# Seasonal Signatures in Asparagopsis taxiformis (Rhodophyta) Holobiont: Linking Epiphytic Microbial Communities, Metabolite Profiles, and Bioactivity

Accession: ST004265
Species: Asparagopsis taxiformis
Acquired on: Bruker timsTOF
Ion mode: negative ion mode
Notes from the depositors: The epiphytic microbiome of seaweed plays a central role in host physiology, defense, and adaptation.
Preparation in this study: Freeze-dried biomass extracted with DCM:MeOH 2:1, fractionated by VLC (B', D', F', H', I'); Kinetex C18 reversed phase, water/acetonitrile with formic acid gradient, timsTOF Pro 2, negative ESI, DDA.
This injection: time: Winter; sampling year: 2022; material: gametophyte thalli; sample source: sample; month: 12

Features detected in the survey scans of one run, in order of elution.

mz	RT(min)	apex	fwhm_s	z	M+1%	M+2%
288.8371	6.91	5.3e3	7	-	-	-
658.6552	6.91	3.8e3	8	-	-	-
562.5988	6.91	3.8e3	12	-	-	-
660.6568	6.91	3.8e3	7	-	-	-
260.8421	6.91	3.7e3	10	-	-	-
564.5979	6.91	3.7e3	11	-	-	-
726.4491	6.91	3.3e3	7	-	-	-
256.8465	6.91	3.2e3	12	-	-	-
400.7490	6.91	3.1e3	12	-	-	-
374.7517	6.91	2.8e3	8	-	-	-
372.7540	6.91	2.7e3	10	-	-	-
722.4515	6.91	2.6e3	7	-	-	-
560.6022	6.91	2.1e3	9	-	-	-
728.4460	6.91	2.1e3	7	-	-	-
566.5974	6.91	1.7e3	5	-	-	-
580.7298	6.91	1.7e3	8	-	-	-
376.9079	6.91	1.7e3	21	-	-	-
118.9269	6.91	1.5e3	13	-	-	-
724.4495	6.93	3.4e3	7	-	-	-
402.7475	6.93	3.3e3	13	-	-	-
718.5035	6.93	3.0e3	8	-	-	-
716.5066	6.93	2.6e3	5	-	-	-
720.5009	6.93	2.1e3	7	-	-	-
662.6533	6.93	1.7e3	7	-	-	-
644.5082	6.93	1.3e3	7	-	-	-
166.9577	6.93	1.3e3	13	-	-	-
428.7626	6.95	3.1e3	9	-	-	-
812.7745	6.95	2.8e3	26	-	-	-
426.7650	6.95	2.6e3	8	-	-	-
818.7692	6.95	2.5e3	25	-	-	-
100.9862	6.95	2.1e3	102	-	-	-
815.7753	6.95	1.5e3	12	-	-	-
122.9678	6.97	5.4e3	146	-	-	-
616.6144	6.97	5.2e3	6	-	-	-
816.7711	6.97	5.2e3	25	-	-	-
601.7873	6.97	5.2e3	5	-	-	-
610.6213	6.97	4.6e3	6	-	-	-
309.1744	6.97	4.3e3	6	-	-	-
600.6014	6.97	4.2e3	5	-	-	-
598.6036	6.97	4.2e3	8	-	-	-
318.8474	6.97	4.1e3	6	-	-	-
416.8807	6.97	4.0e3	8	-	-	-
599.7889	6.97	3.4e3	5	-	-	-
603.7848	6.97	3.4e3	6	-	-	-
558.5880	6.97	1.7e3	5	-	-	-
602.5991	6.97	1.6e3	5	-	-	-
310.8781	6.97	1.3e3	15	-	-	-
556.0208	7.00	3.2e3	5	-	-	-
560.5870	7.00	2.8e3	6	-	-	-
429.7587	7.00	2.2e3	5	-	-	-
568.7647	7.00	1.5e3	10	-	-	-
544.7294	7.02	5.4e3	9	-	-	-
305.2164	7.02	4.3e3	9	-	-	-
622.6592	7.02	3.0e3	13	-	-	-
274.1820	7.02	2.9e3	10	-	-	-
624.6562	7.02	2.8e3	14	-	-	-
700.5142	7.02	2.1e3	5	-	-	-
570.7624	7.02	1.6e3	8	-	-	-
620.6596	7.02	1.5e3	11	-	-	-
626.6553	7.02	1.4e3	7	-	-	-
814.7721	7.04	5.0e3	25	-	-	-
570.9807	7.04	2.2e3	5	-	-	-
644.5072	7.06	1.5e3	6	-	-	-
640.5118	7.08	1.6e3	9	-	-	-
642.5105	7.08	1.6e3	22	-	-	-
601.5941	7.10	4.7e3	10	-	-	-
364.7495	7.10	2.6e3	39	-	-	-
896.6967	7.10	2.1e3	19	-	-	-
894.6979	7.10	2.0e3	10	-	-	-
676.6672	7.10	1.6e3	7	-	-	-
286.7336	7.10	1.4e3	7	-	-	-
879.3505	7.12	5.5e3	8	-	-	-
883.3471	7.12	5.2e3	8	-	-	-
599.5961	7.12	5.0e3	9	-	-	-
877.3525	7.12	3.2e3	8	-	-	-
296.7600	7.12	3.0e3	18	-	-	-
603.5923	7.12	2.6e3	6	-	-	-
597.5987	7.12	2.6e3	6	-	-	-
899.3592	7.12	2.4e3	5	-	-	-
885.3464	7.12	2.4e3	8	-	-	-
298.7576	7.12	2.3e3	15	-	-	-
564.7731	7.12	2.3e3	5	-	-	-
120.9098	7.12	2.1e3	10	-	-	-
897.3608	7.12	1.8e3	5	-	-	-
898.6944	7.12	1.7e3	10	-	-	-
901.3587	7.12	1.6e3	5	-	-	-
517.6715	7.12	1.5e3	5	-	-	-
576.5389	7.14	5.3e3	8	-	-	-
242.8303	7.14	5.3e3	9	-	-	-
246.8264	7.14	4.9e3	9	-	-	-
366.7475	7.14	2.8e3	43	-	-	-
294.7622	7.14	1.9e3	16	-	-	-
706.5818	7.14	1.5e3	6	-	-	-
704.5810	7.14	1.5e3	6	-	-	-
362.7515	7.14	1.5e3	27	-	-	-
716.4301	7.16	4.6e3	6	-	-	-
332.7421	7.16	3.6e3	28	-	-	-
558.0367	7.16	1.9e3	8	-	-	-
181.1348	7.16	1.4e3	6	-	-	-
702.5846	7.16	1.2e3	10	-	-	-
